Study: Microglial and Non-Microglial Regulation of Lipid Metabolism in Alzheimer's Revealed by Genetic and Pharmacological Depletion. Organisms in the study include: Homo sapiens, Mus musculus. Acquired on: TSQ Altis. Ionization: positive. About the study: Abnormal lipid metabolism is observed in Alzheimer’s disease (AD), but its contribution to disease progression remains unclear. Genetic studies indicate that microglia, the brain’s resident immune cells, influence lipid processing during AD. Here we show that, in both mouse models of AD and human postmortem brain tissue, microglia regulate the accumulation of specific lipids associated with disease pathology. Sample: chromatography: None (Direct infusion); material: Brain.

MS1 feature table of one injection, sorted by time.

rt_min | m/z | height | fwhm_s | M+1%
0.77 | 957.0 | 3.3e5 | 5 | -
0.78 | 540.2 | 3.8e5 | 23 | -
0.78 | 744.1 | 3.7e5 | 10 | -
0.78 | 688.4 | 3.4e5 | 7 | -
0.78 | 980.2 | 3.3e5 | 5 | -
0.78 | 906.9 | 2.9e5 | 12 | -
0.79 | 954.3 | 3.8e5 | 6 | -
0.79 | 560.6 | 3.7e5 | 4 | -
0.79 | 960.0 | 3.1e5 | 6 | -
0.79 | 678.0 | 3.8e5 | 3 | -
0.79 | 567.7 | 3.7e5 | 4 | -
0.79 | 959.5 | 3.7e5 | 17 | -
0.79 | 588.6 | 3.6e5 | 10 | -
0.79 | 993.4 | 3.2e5 | 22 | 100
0.80 | 908.2 | 3.8e5 | 3 | -
0.80 | 619.4 | 3.8e5 | 263 | -
0.80 | 611.3 | 3.3e5 | 4 | -
0.80 | 925.0 | 3.0e5 | 12 | -
0.81 | 513.8 | 3.5e5 | 7 | -
0.82 | 982.6 | 3.8e5 | 12 | -
0.82 | 536.0 | 3.7e5 | 19 | -
0.82 | 918.9 | 3.5e5 | 260 | -
0.82 | 884.1 | 3.4e5 | 4 | -
0.82 | 972.4 | 3.2e5 | 263 | -
0.82 | 660.3 | 3.2e5 | 7 | -
0.82 | 654.0 | 2.7e5 | 4 | -
0.83 | 623.3 | 3.8e5 | 11 | -
0.83 | 867.0 | 3.7e5 | 13 | -
0.83 | 635.3 | 3.7e5 | 4 | -
0.83 | 645.4 | 3.7e5 | 4 | -
0.83 | 980.8 | 3.5e5 | 7 | -
0.83 | 628.8 | 3.4e5 | 7 | -
0.84 | 953.8 | 3.9e5 | 257 | -
0.84 | 939.4 | 3.7e5 | 23 | -
0.84 | 686.4 | 3.5e5 | 4 | -
0.84 | 938.1 | 3.3e5 | 8 | -
0.84 | 609.7 | 3.7e5 | 255 | -
0.84 | 718.9 | 3.6e5 | 5 | -
0.84 | 697.7 | 3.2e5 | 3 | -
0.84 | 834.0 | 3.2e5 | 5 | -
0.84 | 976.2 | 2.9e5 | 5 | -
0.85 | 940.8 | 3.8e5 | 17 | -
0.85 | 919.8 | 3.7e5 | 9 | -
0.85 | 934.6 | 3.7e5 | 256 | -
0.85 | 688.9 | 3.6e5 | 254 | -
0.85 | 643.2 | 3.6e5 | 5 | -
0.85 | 995.0 | 3.1e5 | 10 | -
0.85 | 543.5 | 2.7e5 | 4 | -
0.86 | 647.8 | 3.9e5 | 15 | -
0.86 | 581.0 | 3.9e5 | 12 | -
0.86 | 911.3 | 3.8e5 | 254 | -
0.86 | 925.5 | 3.7e5 | 4 | -
0.86 | 886.9 | 3.6e5 | 5 | -
0.86 | 990.7 | 3.6e5 | 259 | -
0.86 | 531.4 | 3.5e5 | 4 | -
0.86 | 689.9 | 3.5e5 | 8 | -
0.86 | 558.3 | 3.3e5 | 9 | -
0.86 | 518.5 | 3.1e5 | 4 | -
0.86 | 502.7 | 3.0e5 | 4 | -
0.87 | 983.5 | 3.7e5 | 257 | 97
0.87 | 620.0 | 3.7e5 | 260 | -
0.87 | 999.4 | 3.7e5 | 290 | -
0.87 | 974.0 | 3.3e5 | 17 | -
0.88 | 937.0 | 3.9e5 | 8 | -
0.88 | 958.1 | 3.7e5 | 4 | -
0.88 | 645.9 | 3.5e5 | 266 | -
0.88 | 533.9 | 3.3e5 | 9 | -
0.88 | 504.8 | 3.2e5 | 3 | -
0.89 | 949.6 | 3.8e5 | 288 | -
0.89 | 552.0 | 3.7e5 | 10 | -
0.89 | 923.3 | 3.1e5 | 9 | -
0.90 | 927.5 | 3.9e5 | 254 | -
0.90 | 592.5 | 3.8e5 | 7 | -
0.90 | 615.0 | 3.8e5 | 9 | -
0.90 | 958.6 | 3.7e5 | 268 | -
0.90 | 531.8 | 3.7e5 | 4 | -
0.90 | 624.4 | 3.6e5 | 257 | -
0.90 | 919.4 | 3.5e5 | 251 | -
0.90 | 979.5 | 3.2e5 | 6 | -
0.90 | 581.8 | 3.8e5 | 9 | -
0.90 | 685.0 | 3.7e5 | 11 | -
0.90 | 602.6 | 3.7e5 | 8 | -
0.90 | 586.2 | 3.6e5 | 10 | -
0.90 | 579.6 | 3.3e5 | 7 | -
0.90 | 872.8 | 3.2e5 | 7 | -
0.90 | 622.1 | 2.9e5 | 3 | -
0.91 | 954.2 | 3.7e5 | 248 | -
0.91 | 655.0 | 3.7e5 | 12 | -
0.91 | 518.1 | 3.7e5 | 21 | -
0.91 | 903.3 | 3.6e5 | 7 | -
0.91 | 980.5 | 3.3e5 | 7 | -
0.91 | 888.2 | 3.3e5 | 250 | -
0.91 | 511.4 | 3.0e5 | 3 | -
0.91 | 970.0 | 2.9e5 | 251 | -
0.92 | 644.1 | 3.8e5 | 17 | -
0.92 | 877.0 | 3.7e5 | 5 | -
0.92 | 900.1 | 3.6e5 | 247 | -
0.93 | 970.5 | 3.8e5 | 257 | -
0.93 | 962.8 | 3.6e5 | 10 | 85
0.93 | 541.9 | 3.3e5 | 4 | -
0.93 | 540.0 | 3.1e5 | 5 | -
0.93 | 839.9 | 2.7e5 | 3 | -
0.94 | 941.5 | 3.9e5 | 18 | 80
0.94 | 918.0 | 3.6e5 | 7 | -
0.94 | 673.4 | 3.6e5 | 251 | -
0.94 | 939.6 | 3.5e5 | 250 | -
0.94 | 566.9 | 3.4e5 | 6 | -
0.94 | 960.7 | 3.1e5 | 254 | -
0.94 | 972.9 | 3.0e5 | 248 | -
0.95 | 642.9 | 3.9e5 | 254 | -
0.95 | 570.8 | 3.8e5 | 12 | -
0.95 | 898.6 | 3.6e5 | 251 | -
0.95 | 923.5 | 3.4e5 | 250 | -
0.95 | 988.4 | 3.4e5 | 5 | -
0.95 | 992.3 | 3.2e5 | 247 | -
0.95 | 719.9 | 3.8e5 | 249 | -
0.95 | 552.4 | 3.6e5 | 5 | -
0.95 | 591.2 | 3.5e5 | 3 | -
0.95 | 951.7 | 3.4e5 | 248 | -
0.95 | 887.7 | 3.3e5 | 253 | -
0.95 | 644.4 | 3.3e5 | 245 | -
0.95 | 584.2 | 3.2e5 | 5 | -
0.95 | 959.4 | 3.0e5 | 4 | -
0.95 | 628.6 | 3.0e5 | 249 | -
0.95 | 581.7 | 2.9e5 | 4 | -
0.96 | 626.2 | 3.9e5 | 254 | -
0.96 | 671.2 | 3.8e5 | 251 | -
0.96 | 613.9 | 3.8e5 | 246 | -
0.96 | 614.7 | 3.7e5 | 247 | -
0.96 | 541.2 | 3.5e5 | 4 | -
0.96 | 650.1 | 3.4e5 | 254 | -
0.96 | 950.8 | 3.3e5 | 245 | -
0.96 | 568.5 | 3.2e5 | 9 | -
0.96 | 643.7 | 3.2e5 | 253 | -
0.96 | 847.2 | 3.1e5 | 7 | -
0.96 | 995.5 | 3.0e5 | 254 | -
0.97 | 773.7 | 3.8e5 | 272 | -
0.97 | 869.8 | 3.7e5 | 246 | -
0.97 | 691.1 | 3.5e5 | 247 | -
0.97 | 880.0 | 2.9e5 | 247 | -
0.97 | 505.7 | 2.9e5 | 7 | -
0.98 | 531.2 | 3.8e5 | 5 | -
0.98 | 969.5 | 3.8e5 | 262 | -
0.98 | 655.3 | 3.6e5 | 251 | -
0.98 | 978.3 | 3.6e5 | 249 | -
0.98 | 966.0 | 3.5e5 | 258 | -
0.98 | 663.8 | 3.4e5 | 248 | -
0.98 | 904.5 | 3.3e5 | 264 | -
0.98 | 872.0 | 3.2e5 | 243 | -
0.98 | 963.2 | 2.7e5 | 244 | -
0.99 | 686.5 | 3.8e5 | 263 | -
0.99 | 981.3 | 3.7e5 | 248 | -
0.99 | 988.8 | 3.7e5 | 246 | -
0.99 | 546.2 | 3.6e5 | 6 | -
0.99 | 645.1 | 3.6e5 | 247 | -
0.99 | 729.4 | 3.5e5 | 268 | -
0.99 | 996.8 | 3.5e5 | 247 | 89
0.99 | 971.1 | 3.5e5 | 244 | -
0.99 | 642.4 | 3.4e5 | 259 | -
0.99 | 862.1 | 3.2e5 | 250 | -
0.99 | 610.3 | 3.2e5 | 253 | -
0.99 | 959.0 | 2.3e5 | 249 | -
1.00 | 634.5 | 3.8e5 | 247 | -
1.00 | 870.7 | 3.5e5 | 246 | -
1.00 | 662.8 | 3.4e5 | 244 | -
1.00 | 998.6 | 3.3e5 | 249 | -
1.00 | 591.9 | 3.3e5 | 2 | -
1.00 | 986.0 | 3.3e5 | 247 | 95
1.00 | 894.7 | 3.2e5 | 251 | -
1.00 | 968.4 | 3.1e5 | 247 | -
1.00 | 865.3 | 3.0e5 | 245 | -
1.00 | 979.0 | 3.0e5 | 246 | 93
1.00 | 689.8 | 2.9e5 | 252 | -
1.00 | 956.9 | 2.9e5 | 249 | -
1.00 | 638.5 | 3.6e5 | 247 | -
1.00 | 926.5 | 3.5e5 | 279 | -
1.00 | 950.4 | 3.1e5 | 245 | -
1.00 | 626.8 | 3.1e5 | 253 | -
1.00 | 673.8 | 2.7e5 | 249 | -
1.00 | 907.0 | 2.4e5 | 251 | -
5.02 | 715.4 | 2.9e5 | 276 | -
5.02 | 990.2 | 2.6e5 | 250 | -
5.02 | 997.3 | 2.3e5 | 251 | -
5.04 | 707.7 | 3.4e5 | 248 | -
5.06 | 623.1 | 2.9e5 | 14 | -
5.06 | 610.9 | 2.6e5 | 245 | -
5.06 | 685.1 | 2.4e5 | 7 | -
5.07 | 778.0 | 3.4e5 | 249 | -
5.08 | 709.3 | 3.3e5 | 265 | -
5.08 | 927.0 | 2.0e5 | 6 | -
5.08 | 733.0 | 1.9e5 | 6 | -
5.10 | 998.2 | 2.4e5 | 11 | -
5.10 | 953.4 | 2.4e5 | 4 | -
5.10 | 875.1 | 2.3e5 | 249 | -
5.10 | 979.3 | 1.9e5 | 23 | -
5.11 | 687.2 | 3.1e5 | 7 | -
5.11 | 941.9 | 2.7e5 | 6 | -
5.11 | 632.7 | 2.7e5 | 5 | -
5.11 | 984.2 | 2.5e5 | 8 | -
5.11 | 702.1 | 2.4e5 | 7 | -
